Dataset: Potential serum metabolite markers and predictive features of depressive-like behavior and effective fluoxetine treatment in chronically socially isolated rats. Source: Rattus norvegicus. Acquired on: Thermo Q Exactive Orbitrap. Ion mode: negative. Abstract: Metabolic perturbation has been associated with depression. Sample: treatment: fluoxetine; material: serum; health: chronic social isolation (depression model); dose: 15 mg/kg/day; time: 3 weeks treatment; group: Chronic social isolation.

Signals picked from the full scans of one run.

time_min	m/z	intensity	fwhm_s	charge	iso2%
8.63	89.0426	1.8e4	33	-	-
8.63	78.9862	1.5e4	33	-	-
8.69	66.0097	8.2e4	20	-	-
8.69	774.8400	8.0e4	13	-	-
8.69	278.1065	4.7e4	13	-	-
8.69	187.9426	4.1e4	30	-	-
8.69	192.9294	3.6e4	36	-	-
8.69	88.0046	2.2e4	23	-	-
8.69	69.0094	2.0e4	20	-	-
8.74	190.9292	3.4e5	23	-	-
8.74	86.0002	2.2e5	23	-	-
8.74	146.9397	1.7e5	20	-	-
8.74	240.9790	6.8e4	23	-	-
8.74	113.0007	3.5e4	23	-	-
8.74	102.9499	2.9e4	59	-	-
8.74	115.0049	2.8e4	39	-	-
8.74	189.9323	2.6e4	73	-	-
8.74	98.0257	1.8e4	53	-	-
8.74	160.0625	1.4e4	60	-	-
8.80	855.6604	4.2e5	10	-	-
8.80	198.1141	5.1e4	13	-	-
8.80	171.9479	4.4e4	33	-	-
8.80	92.9755	2.8e4	99	-	-
8.80	128.9608	2.4e4	56	-	-
8.85	829.6447	2.2e5	13	-	-
8.85	137.1056	1.7e5	17	-	-
8.85	293.1757	1.4e5	26	1	-
8.85	190.1092	9.3e4	10	-	-
8.85	120.0137	4.5e4	49	-	-
8.85	126.0209	2.3e4	33	-	-
8.85	118.0524	2.0e4	60	-	-
8.91	775.5977	2.6e5	13	-	-
8.91	831.6599	1.2e5	13	1	-
8.91	803.6285	7.6e4	13	-	-
8.91	845.6748	6.4e4	13	1	-
8.91	182.9976	3.8e4	23	-	-
8.96	145.0154	2.6e5	13	-	-
8.96	381.1877	1.3e5	10	-	-
8.96	175.0368	8.7e4	13	-	-
8.96	89.0344	7.7e4	23	-	-
8.96	143.0711	7.1e4	16	-	-
8.96	144.0676	4.7e4	43	-	-
8.96	90.0312	4.1e4	20	-	-
8.96	126.0321	2.1e4	16	-	-
8.96	82.0303	1.8e4	66	-	-
9.02	748.4259	2.4e5	17	-	-
9.02	180.0344	1.9e5	16	-	-
9.02	138.0320	3.6e4	33	-	-
9.02	151.0410	3.1e4	20	-	-
9.02	187.0983	2.3e4	56	-	-
9.02	148.0349	2.1e4	40	-	-
9.07	616.3625	4.8e5	13	-	-
9.07	163.0622	5.4e4	53	-	-
9.07	205.0359	2.5e4	36	-	-
9.13	62.9294	4.4e5	10	-	-
9.13	63.2648	4.3e5	13	-	-
9.13	506.3248	4.0e5	17	1	-
9.13	612.3878	3.6e5	13	1	-
9.13	266.0881	2.8e5	10	-	-
9.13	610.3723	1.5e5	13	-	-
9.18	608.3572	2.7e5	13	-	-
9.18	62.8169	2.2e5	13	-	-
9.18	552.3316	1.3e5	13	-	-
9.18	256.0594	1.1e5	20	-	-
9.18	744.3939	8.6e4	13	-	-
9.18	494.3253	7.3e4	20	-	-
9.18	62.9285	6.7e4	13	-	-
9.24	154.0587	3.3e5	13	-	-
9.24	255.2329	2.8e5	17	-	-
9.24	720.3945	2.4e5	13	-	-
9.24	135.0860	2.4e5	10	-	-
9.24	562.3157	1.7e5	13	-	-
9.24	152.9874	1.4e5	17	-	-
9.24	60.2616	1.0e5	13	-	-
9.24	135.3365	5.4e4	10	-	-
9.24	183.0054	4.2e4	26	-	-
9.24	158.0468	3.1e4	13	-	-
9.24	142.0520	3.0e4	26	-	-
9.29	544.3186	2.6e5	13	1	42
9.29	61.5910	1.5e5	13	-	-
9.29	144.0313	6.0e4	23	-	-
9.29	138.0208	2.9e4	59	-	-
9.35	578.3018	4.8e5	20	1	27
9.35	734.3650	1.2e5	13	-	-
9.35	738.3972	7.8e4	13	-	-
9.35	83.0255	7.1e4	17	-	-
9.40	125.8744	4.7e5	13	-	-
9.40	378.2414	3.4e5	32	1	-
9.40	127.8715	2.6e5	13	-	-
9.40	207.8376	2.2e5	23	-	-
9.40	380.2573	2.0e5	29	-	-
9.40	230.9975	1.0e5	17	-	-
9.46	339.8976	4.0e5	16	-	-
9.46	341.8940	3.6e5	16	-	-
9.46	205.8403	3.1e5	23	-	-
9.46	497.0753	2.8e5	16	-	-
9.46	200.8061	2.4e5	20	-	-
9.46	285.0613	2.4e5	23	-	-
9.46	535.0485	1.9e5	16	-	-
9.46	130.0602	5.0e4	39	-	-
9.51	323.0362	4.3e5	13	-	-
9.51	165.0412	4.2e5	10	-	-
9.51	214.9974	3.9e5	16	-	-
9.51	303.9207	3.8e5	19	-	-
9.51	215.0665	3.7e5	13	-	-
9.51	215.0135	3.6e5	16	-	-
9.51	376.0395	3.0e5	13	-	-
9.51	321.0387	2.9e5	13	-	-
9.51	215.0537	2.8e5	16	-	-
9.51	305.9179	2.6e5	16	-	-
9.51	114.0290	2.4e5	13	-	-
9.51	374.0422	2.2e5	13	-	-
9.51	125.0256	1.7e5	19	-	-
9.51	537.0460	1.6e5	16	-	-
9.51	95.0146	1.5e5	16	-	-
9.51	343.8917	1.4e5	16	-	-
9.51	539.0432	1.2e5	13	-	-
9.51	378.0366	1.1e5	13	-	-
9.57	85.0299	4.4e5	13	-	-
9.57	216.9445	1.6e5	19	-	-
9.57	198.0235	7.5e4	75	-	-
9.57	91.9743	5.7e4	29	-	-
9.62	289.0692	4.7e5	16	-	-
9.62	128.0365	2.3e5	19	-	-
9.62	145.0153	2.1e5	39	-	-
9.62	291.0662	1.7e5	13	-	-
9.62	700.1707	6.5e4	19	-	-
9.62	135.8958	6.1e4	36	-	-
9.67	133.0154	4.4e5	16	-	-
9.67	130.0885	4.4e5	36	-	-
9.67	209.0677	2.7e5	19	-	-
9.67	234.0619	2.5e5	13	-	-
9.67	197.0227	2.3e5	19	-	-
9.67	292.1403	2.3e5	26	-	-
9.67	328.1169	1.9e5	23	-	-
9.67	136.8927	1.5e5	26	-	-
9.67	153.8696	1.4e5	29	-	-
9.67	214.9982	1.2e5	19	-	-
9.67	96.9230	1.2e5	29	-	-
9.67	158.0832	9.9e4	71	-	-
9.67	178.0518	9.6e4	68	-	-
9.67	155.8669	9.6e4	29	-	-
9.67	159.8462	7.4e4	29	-	-
9.67	172.8312	6.9e4	13	-	-
9.73	313.0973	3.5e5	10	-	-
9.73	82.9545	2.4e5	32	-	-
9.73	230.9973	2.0e5	10	-	-
9.73	162.8331	1.8e5	16	-	-
9.73	349.0024	1.6e5	13	-	-
9.73	192.0521	1.2e5	26	-	-
9.73	221.9029	9.7e4	16	-	-
9.73	311.0440	7.1e4	13	-	-
9.78	125.9476	4.9e5	13	-	-
9.78	123.9505	4.9e5	13	-	-
9.78	303.9793	4.5e5	16	-	-
9.78	354.9858	4.1e5	13	-	-
9.78	462.9893	4.1e5	13	-	-
9.78	356.9826	4.0e5	13	-	-
9.78	250.9764	3.9e5	16	-	-
9.78	82.9723	3.7e5	19	-	-
9.78	246.9824	3.6e5	13	-	-
9.78	460.9916	3.1e5	13	-	-
9.78	106.9239	3.1e5	13	-	-
9.78	108.9211	3.0e5	13	-	-
9.78	74.9404	2.8e5	16	-	-
9.78	199.9711	2.7e5	13	-	-
9.78	464.9858	2.7e5	16	-	-
9.78	299.9854	2.7e5	16	-	-
9.78	515.9917	2.6e5	16	-	-
9.78	517.9892	2.1e5	16	-	-
9.78	305.9766	2.0e5	16	-	-
9.78	409.9859	1.8e5	16	-	-
9.78	419.5144	1.8e5	16	-	-
9.78	358.9796	1.7e5	13	-	-
9.78	127.9446	1.6e5	13	-	-
9.78	252.9736	1.5e5	13	-	-
9.78	466.9834	1.5e5	13	-	-
9.78	418.5159	1.4e5	16	-	-
9.78	420.5130	1.4e5	13	-	-
9.78	458.9957	1.1e5	13	-	-
9.78	110.9182	9.8e4	16	-	-
9.78	217.1194	7.4e4	10	-	-
9.78	417.5169	6.4e4	13	-	-
9.84	288.1563	4.5e4	13	-	-
9.89	127.8715	4.1e5	10	-	-
9.89	61.9882	3.9e5	45	-	-
9.89	221.8427	3.7e5	10	-	-
9.89	134.8663	3.5e5	29	-	-
9.89	411.1231	3.0e5	13	-	-
9.89	203.7997	1.9e5	10	-	-
9.89	202.1089	1.1e5	13	-	-
9.89	511.0552	1.0e5	10	-	-
9.89	84.9517	8.6e4	26	-	-
9.89	98.9500	4.3e4	13	-	-
9.89	130.9312	4.2e4	13	-	-
9.94	136.8643	1.7e5	26	-	-
9.94	102.9579	1.4e5	10	-	-
9.94	227.1042	1.2e5	19	-	-
10.00	92.0351	4.6e5	107	-	-
10.05	248.0539	4.1e5	10	-	-
10.05	293.1141	2.8e5	13	-	-
10.05	102.0571	1.9e5	10	-	-
10.05	117.0571	1.9e5	835	-	-
10.05	129.0683	1.8e5	16	-	-
10.05	309.1301	1.2e5	13	-	-
10.05	90.0196	3.7e4	32	-	-
10.05	132.0761	3.1e4	19	-	-
10.10	83.0143	3.9e5	13	-	-
10.10	73.0296	3.4e5	16	-	-
10.10	107.0362	2.0e5	16	-	-
10.10	97.0304	1.6e5	22	-	-
10.10	206.0494	1.6e5	16	-	-
10.10	60.0170	1.4e5	13	-	-
10.10	138.0571	1.4e5	10	-	-
10.10	72.9932	1.4e5	23	-	-
10.10	211.0828	1.3e5	10	-	-
10.10	137.0255	1.3e5	52	-	-
10.10	99.0461	1.2e5	16	-	-
10.10	145.0517	9.9e4	39	-	-
10.10	243.1350	9.2e4	22	-	-
10.10	253.0563	7.5e4	32	-	-
10.10	233.1550	7.5e4	26	-	-
10.10	309.1190	6.3e4	19	-	-
10.10	365.1347	6.1e4	22	-	-
10.15	179.0676	4.7e5	19	-	-
10.15	267.0718	3.0e5	16	-	-
10.15	115.0414	2.9e5	42	-	-
10.15	367.1051	2.8e5	22	-	-
10.15	99.0097	2.5e5	26	-	-
10.15	179.1214	2.1e5	16	-	-
10.15	127.0525	2.0e5	13	-	-
10.15	293.0490	1.8e5	19	-	-
10.15	225.0230	1.8e5	16	-	-
10.15	122.0260	1.7e5	19	-	-
10.15	129.0207	1.6e5	49	-	-
10.15	319.9839	1.5e5	16	-	-
10.15	89.0469	1.4e5	45	-	-
10.15	306.9990	1.2e5	22	-	-
10.15	300.0755	1.2e5	16	-	-
10.15	87.0456	1.1e5	13	-	-
10.15	82.0302	8.4e4	19	-	-
10.15	225.1032	8.4e4	13	-	-
10.15	221.0308	8.2e4	26	-	-
10.15	366.1085	8.1e4	19	-	-
10.15	159.0308	7.6e4	36	-	-
10.15	141.0205	7.5e4	26	-	-
10.15	270.0110	7.2e4	16	-	-
10.15	646.5234	6.8e4	16	-	-
10.15	340.9603	6.7e4	36	-	-
10.15	111.0101	5.1e4	29	-	-
10.21	342.0827	4.4e5	13	-	-
10.21	239.0773	3.6e5	16	-	-
10.21	223.0463	3.4e5	32	1	-
10.21	285.0827	1.9e5	19	-	-
10.21	89.0478	1.2e5	68	-	-
10.21	308.9965	7.4e4	19	-	-
10.21	310.0964	6.7e4	16	-	-
10.21	219.0151	5.5e4	36	-	-
10.21	132.0315	4.4e4	29	-	-
10.26	126.9372	4.5e5	65	-	-
10.26	128.9343	3.2e5	55	-	-
10.26	259.9862	3.0e5	13	-	-
10.26	116.9085	1.6e5	42	-	-
10.26	89.0031	1.2e5	39	-	-
10.26	144.0313	1.2e5	16	-	-
10.26	131.0474	1.1e5	26	-	-
10.26	249.9575	1.0e5	10	-	-
10.26	120.0138	1.0e5	26	-	-
10.26	115.0050	8.9e4	32	-	-
10.26	163.0260	8.5e4	39	-	-
10.26	162.8949	5.8e4	20	-	-
10.26	124.0086	5.0e4	29	-	-
10.26	130.9312	4.7e4	10	-	-
10.26	163.0623	4.7e4	13	-	-
10.31	102.9579	1.4e5	20	-	-
10.31	140.9873	1.0e5	26	-	-
10.31	229.9374	9.9e4	20	-	-
10.31	92.9286	6.4e4	16	-	-
10.31	160.8979	5.4e4	23	-	-
10.31	104.9550	4.9e4	20	-	-
10.31	92.9755	3.6e4	66	-	-
10.31	271.0672	3.1e4	20	-	-
10.31	162.9834	2.9e4	23	-	-
10.31	135.0383	2.5e4	20	-	-
10.31	127.0413	1.9e4	23	-	-
10.37	190.9293	2.3e5	36	-	-
10.37	155.8753	2.0e5	16	-	-
10.37	189.8589	1.7e5	13	-	-
10.37	118.9054	1.6e5	45	-	-
10.37	158.8478	9.0e4	13	-	-
10.37	157.8731	8.1e4	16	-	-
10.37	390.8702	5.5e4	20	-	-
10.37	234.0623	4.6e4	13	-	-
10.37	289.9976	4.1e4	13	-	-
10.37	94.9257	4.0e4	16	-	-
10.37	330.0594	3.8e4	16	-	-
10.37	588.3311	3.7e4	13	-	-
10.37	119.9483	3.5e4	20	-	-
10.37	135.9722	3.3e4	23	-	-
10.37	89.0066	2.5e4	26	-	-
10.37	114.0209	2.0e4	43	-	-
10.37	187.0428	1.7e4	20	-	-
10.42	134.8661	4.2e5	20	-	-
10.42	86.0001	2.9e5	29	-	-
10.42	82.9545	2.9e5	16	-	-
10.42	187.8618	2.8e5	13	-	-
10.42	136.8644	1.6e5	16	-	-
10.42	130.0522	1.0e5	16	-	-
10.42	66.0097	8.9e4	55	-	-
10.42	83.0254	8.7e4	39	-	-
10.42	347.0749	8.4e4	13	-	-
10.42	186.9347	6.5e4	20	-	-
10.42	96.0100	6.2e4	42	-	-
10.42	235.9263	6.0e4	16	-	-
10.42	120.9025	5.4e4	45	-	-
10.42	357.1037	5.0e4	13	-	-
10.42	192.9294	4.0e4	26	-	-
10.42	248.9219	3.6e4	13	-	-
10.42	203.9374	3.0e4	23	-	-
10.42	221.9032	2.4e4	20	-	-
10.42	146.9239	1.8e4	16	-	-
10.42	188.9338	1.6e4	16	-	-
10.42	134.0009	1.4e4	20	-	-
10.42	469.7810	1.4e4	20	-	-
10.42	135.0771	1.3e4	16	-	-
10.48	98.9500	4.1e5	16	-	-
10.48	132.0679	4.1e5	13	-	-
10.48	187.9426	2.8e5	26	-	-
10.48	128.9609	2.2e5	16	-	-
10.48	232.9313	1.7e5	26	1	-
10.48	100.9471	1.4e5	13	-	-
10.48	157.0128	1.1e5	39	-	-
10.48	221.0127	1.0e5	23	-	-
10.48	84.9517	7.9e4	16	-	-
10.48	146.9671	7.8e4	16	-	-
10.48	229.9527	7.0e4	20	-	-
10.48	233.9302	6.6e4	20	-	-
10.48	208.9351	4.3e4	16	-	-
10.48	170.8342	4.2e4	13	-	-
10.48	192.9891	3.5e4	16	-	-
10.48	275.9577	2.9e4	16	-	-
10.48	180.9739	2.7e4	20	-	-
10.48	211.1093	2.5e4	13	-	-
10.48	174.9568	2.4e4	23	-	-
10.48	129.9769	2.3e4	23	-	-
10.48	146.9842	2.1e4	20	-	-
10.48	229.1196	2.0e4	20	-	-
10.48	166.0155	1.8e4	23	-	-
10.48	267.9526	1.7e4	13	-	-
10.48	94.0054	1.3e4	23	-	-
10.48	162.0206	1.2e4	20	-	-
10.53	289.9734	4.7e5	13	-	-
10.53	171.9479	3.0e5	13	-	-
10.53	173.9634	2.1e5	13	-	-
10.53	220.0079	1.5e5	10	-	-
10.53	117.9300	8.7e4	13	-	-
10.53	278.1243	7.0e4	23	1	-
10.53	135.0367	5.6e4	20	-	-
10.53	114.9354	4.7e4	10	-	-
10.53	245.9474	4.3e4	20	-	-
10.53	96.9611	3.8e4	20	-	-
10.53	203.0179	2.9e4	16	-	-
10.53	151.0411	2.7e4	26	-	-
10.53	142.9453	2.5e4	20	-	-
10.53	89.0427	2.2e4	20	-	-
10.59	89.0223	4.0e5	72	-	-
10.59	303.0832	1.1e5	13	-	-
10.59	111.0214	9.6e4	13	-	-
10.59	192.0522	5.3e4	13	-	-
10.59	254.0340	4.4e4	10	-	-
10.59	128.9298	3.5e4	16	-	-
10.59	357.0803	3.1e4	20	-	-
10.59	138.0320	2.8e4	26	-	-
10.59	109.0421	1.4e4	13	-	-
10.64	81.0462	4.7e5	13	-	-
10.64	125.0369	3.8e5	13	-	-
10.64	95.9769	1.3e5	17	-	-
10.64	178.8814	3.4e4	46	-	-
10.64	126.0321	2.0e4	43	-	-
10.70	245.1143	8.6e4	10	-	-
10.70	217.1195	4.3e4	16	-	-
10.75	374.0262	4.4e5	10	-	-
10.75	709.8723	3.1e5	10	-	-
10.75	118.9320	2.6e5	20	-	-
10.75	627.9092	2.1e5	10	-	-
10.75	459.9856	2.0e5	10	-	-
10.75	89.0022	9.4e4	33	-	-
10.75	128.9441	5.3e4	13	-	-
10.75	450.8295	4.4e4	20	-	-
10.75	309.0229	3.6e4	33	-	-
10.75	288.8511	3.4e4	13	-	-
10.75	165.0566	2.4e4	40	-	-
10.75	442.8122	2.3e4	13	-	-
10.81	468.8006	4.8e5	13	-	-
10.81	636.7247	4.6e5	13	-	-
10.81	384.8392	3.6e5	13	-	-
10.81	884.6123	3.5e5	13	-	-
10.81	720.6866	3.5e5	13	-	-
10.81	759.6696	3.4e5	13	-	-
10.81	804.6479	3.2e5	13	-	-
